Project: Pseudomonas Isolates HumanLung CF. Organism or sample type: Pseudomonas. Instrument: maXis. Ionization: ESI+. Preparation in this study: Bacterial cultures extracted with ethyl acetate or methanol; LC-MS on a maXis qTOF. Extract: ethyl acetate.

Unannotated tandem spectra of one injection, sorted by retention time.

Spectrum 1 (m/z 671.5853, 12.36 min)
#1 129.9835 | 10.9
#2 158.9581 | 8.4
#3 261.1258 | 6.2
#4 283.2670 | 8.0
#5 362.9236 | 9.5
#6 401.9393 | 6.2
#7 469.9205 | 10.6
#8 531.8320 | 6.2
#9 629.3715 | 100.0
#10 630.3739 | 40.4
#11 631.3812 | 14.4
#12 632.3782 | 8.8
#13 668.4024 | 13.6
#14 669.4045 | 10.8

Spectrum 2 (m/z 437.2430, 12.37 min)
#1 129.9838 | 92.0
#2 135.1008 | 74.2
#3 148.8737 | 69.3
#4 227.2329 | 71.0
#5 232.9824 | 64.5
#6 275.9370 | 96.8
#7 298.9690 | 75.8
#8 367.1893 | 71.0
#9 375.1893 | 79.0
#10 429.2599 | 100.0
#11 434.1989 | 74.2
#12 434.2375 | 67.7
#13 435.1003 | 90.3
#14 435.3079 | 85.5

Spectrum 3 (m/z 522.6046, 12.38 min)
#1 216.9231 | 94.2
#2 270.1900 | 59.7
#3 281.1804 | 58.6
#4 284.3052 | 58.6
#5 288.7035 | 57.4
#6 313.0960 | 67.8
#7 409.1616 | 56.3
#8 423.7538 | 55.2
#9 455.3174 | 56.3
#10 463.0171 | 51.7
#11 486.2623 | 52.9
#12 519.3485 | 100.0
#13 520.2331 | 57.4
#14 520.2935 | 58.6

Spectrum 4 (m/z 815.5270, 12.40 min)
#1 106.0605 | 33.3
#2 135.0013 | 33.3
#3 226.9548 | 100.0
#4 231.0941 | 38.7
#5 270.9777 | 38.7
#6 272.9900 | 38.7
#7 328.1433 | 34.9
#8 377.0954 | 35.6
#9 436.2089 | 33.3
#10 463.2780 | 33.3
#11 543.3516 | 34.9
#12 797.2145 | 47.0
#13 811.5929 | 34.1
#14 812.6759 | 34.9

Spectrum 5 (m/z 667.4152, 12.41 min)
#1 226.9495 | 20.4
#2 283.2626 | 9.3
#3 311.2888 | 12.9
#4 362.9348 | 9.0
#5 531.0850 | 8.3
#6 597.8304 | 8.4
#7 598.9109 | 8.6
#8 629.3683 | 100.0
#9 629.4687 | 9.5
#10 630.3755 | 35.7
#11 648.1113 | 10.4
#12 648.4609 | 9.9
#13 664.4523 | 16.5
#14 665.4592 | 19.7

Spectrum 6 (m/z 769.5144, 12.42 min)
#1 158.9625 | 37.2
#2 195.0017 | 69.4
#3 226.9514 | 100.0
#4 362.9262 | 31.2
#5 430.9100 | 77.7
#6 498.8999 | 60.0
#7 566.8851 | 27.8
#8 575.5015 | 18.1
#9 577.5113 | 14.9
#10 633.3500 | 15.2
#11 634.8793 | 29.8
#12 765.2779 | 15.4
#13 766.4615 | 18.1
#14 767.5286 | 32.2

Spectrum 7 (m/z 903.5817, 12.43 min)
#1 158.9615 | 24.4
#2 206.0341 | 11.1
#3 226.9514 | 100.0
#4 362.9319 | 13.3
#5 391.9163 | 14.2
#6 406.9708 | 11.1
#7 430.9081 | 11.7
#8 438.2932 | 11.5
#9 498.8858 | 13.3
#10 634.8768 | 18.3
#11 702.8531 | 32.5
#12 899.6288 | 12.5
#13 899.7054 | 13.3
#14 900.6273 | 15.8

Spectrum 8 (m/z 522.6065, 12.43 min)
#1 118.9411 | 79.3
#2 134.0851 | 82.8
#3 158.9658 | 87.9
#4 190.1646 | 75.8
#5 264.1183 | 86.2
#6 320.8640 | 72.4
#7 331.1669 | 77.6
#8 362.9276 | 75.8
#9 369.3616 | 70.7
#10 388.8539 | 70.7
#11 390.0004 | 84.4
#12 468.1341 | 74.1
#13 519.5411 | 74.1
#14 520.2616 | 100.0

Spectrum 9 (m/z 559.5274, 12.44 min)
#1 98.0581 | 73.6
#2 135.0014 | 68.1
#3 156.0792 | 69.4
#4 200.1114 | 61.1
#5 226.9554 | 77.8
#6 382.2986 | 59.7
#7 391.1726 | 66.7
#8 411.2531 | 61.1
#9 420.8795 | 70.8
#10 495.2319 | 65.3
#11 526.2773 | 68.1
#12 557.0768 | 68.1
#13 557.2679 | 63.9
#14 557.3183 | 100.0

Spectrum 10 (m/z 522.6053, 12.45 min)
#1 143.8647 | 16.7
#2 155.0989 | 17.3
#3 177.0534 | 18.6
#4 226.9451 | 22.5
#5 252.8781 | 16.3
#6 299.0447 | 13.7
#7 379.1152 | 14.1
#8 388.8464 | 13.7
#9 451.2804 | 15.4
#10 480.5053 | 34.0
#11 503.3170 | 17.0
#12 505.7454 | 15.4
#13 519.2995 | 14.1
#14 522.5996 | 100.0

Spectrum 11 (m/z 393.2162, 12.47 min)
#1 152.8697 | 4.9
#2 158.9635 | 5.1
#3 180.7956 | 4.3
#4 232.8553 | 6.6
#5 237.9747 | 6.0
#6 251.1414 | 4.5
#7 303.1398 | 5.1
#8 305.1593 | 4.9
#9 358.7296 | 6.6
#10 369.0224 | 5.5
#11 391.1942 | 12.5
#12 391.2362 | 4.6
#13 391.4488 | 6.4
#14 393.2119 | 100.0

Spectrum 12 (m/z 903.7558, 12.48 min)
#1 226.9505 | 100.0
#2 294.9413 | 14.8
#3 301.1225 | 9.5
#4 362.9257 | 28.9
#5 430.9104 | 11.3
#6 498.9032 | 11.7
#7 566.8856 | 9.8
#8 601.5186 | 9.7
#9 634.8688 | 16.9
#10 702.8516 | 16.5
#11 767.4736 | 11.8
#12 770.8586 | 18.0
#13 770.9929 | 9.8
#14 899.7109 | 14.8

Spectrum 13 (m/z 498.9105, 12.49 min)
#1 123.0669 | 10.2
#2 158.8659 | 9.3
#3 158.9653 | 17.8
#4 169.0479 | 9.8
#5 226.9511 | 100.0
#6 227.9556 | 12.7
#7 294.9331 | 10.4
#8 362.9265 | 36.5
#9 430.9183 | 12.1
#10 458.9445 | 11.7
#11 479.4121 | 11.0
#12 497.2372 | 13.6
#13 497.3217 | 16.1
#14 497.3648 | 9.3

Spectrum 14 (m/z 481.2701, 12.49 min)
#1 149.0268 | 80.4
#2 155.1413 | 75.0
#3 213.2537 | 76.8
#4 226.9455 | 89.3
#5 229.0395 | 83.9
#6 229.2141 | 75.0
#7 257.2701 | 80.4
#8 330.1837 | 89.3
#9 377.9816 | 80.4
#10 417.1252 | 76.8
#11 439.8745 | 87.5
#12 441.3018 | 98.2
#13 479.1598 | 100.0
#14 479.2577 | 85.7

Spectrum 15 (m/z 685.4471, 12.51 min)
#1 226.9536 | 14.9
#2 427.9456 | 7.2
#3 455.3130 | 7.1
#4 480.9987 | 10.1
#5 517.4735 | 7.0
#6 549.4993 | 9.1
#7 614.3608 | 8.1
#8 643.4155 | 10.4
#9 644.4045 | 7.8
#10 665.4398 | 7.8
#11 673.2590 | 7.4
#12 683.4451 | 92.1
#13 683.5267 | 9.4
#14 685.4462 | 100.0

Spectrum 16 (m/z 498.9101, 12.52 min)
#1 122.1040 | 5.3
#2 158.9688 | 14.6
#3 177.9818 | 5.4
#4 197.8781 | 4.9
#5 226.9560 | 100.0
#6 228.9589 | 6.9
#7 244.7481 | 5.3
#8 294.9434 | 5.2
#9 362.9300 | 27.5
#10 388.8535 | 4.9
#11 424.1960 | 5.3
#12 455.3258 | 6.4
#13 469.2717 | 5.8
#14 497.3295 | 6.0

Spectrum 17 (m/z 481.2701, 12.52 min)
#1 149.0198 | 7.5
#2 199.1312 | 8.3
#3 256.2635 | 10.8
#4 281.0755 | 7.8
#5 299.1052 | 7.2
#6 327.3463 | 7.1
#7 331.1914 | 7.1
#8 408.8150 | 8.0
#9 441.3012 | 15.4
#10 478.0577 | 6.9
#11 478.7889 | 8.3
#12 479.2470 | 13.5
#13 479.3084 | 9.5
#14 481.2712 | 100.0

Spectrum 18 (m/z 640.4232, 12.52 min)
#1 103.9807 | 18.9
#2 135.0062 | 21.0
#3 176.0626 | 18.9
#4 232.9843 | 24.5
#5 233.9809 | 18.9
#6 244.1290 | 22.3
#7 283.2644 | 51.9
#8 361.1174 | 19.3
#9 436.1757 | 19.7
#10 455.6782 | 24.9
#11 506.9411 | 20.2
#12 507.3220 | 21.5
#13 569.3214 | 39.9
#14 640.4211 | 100.0
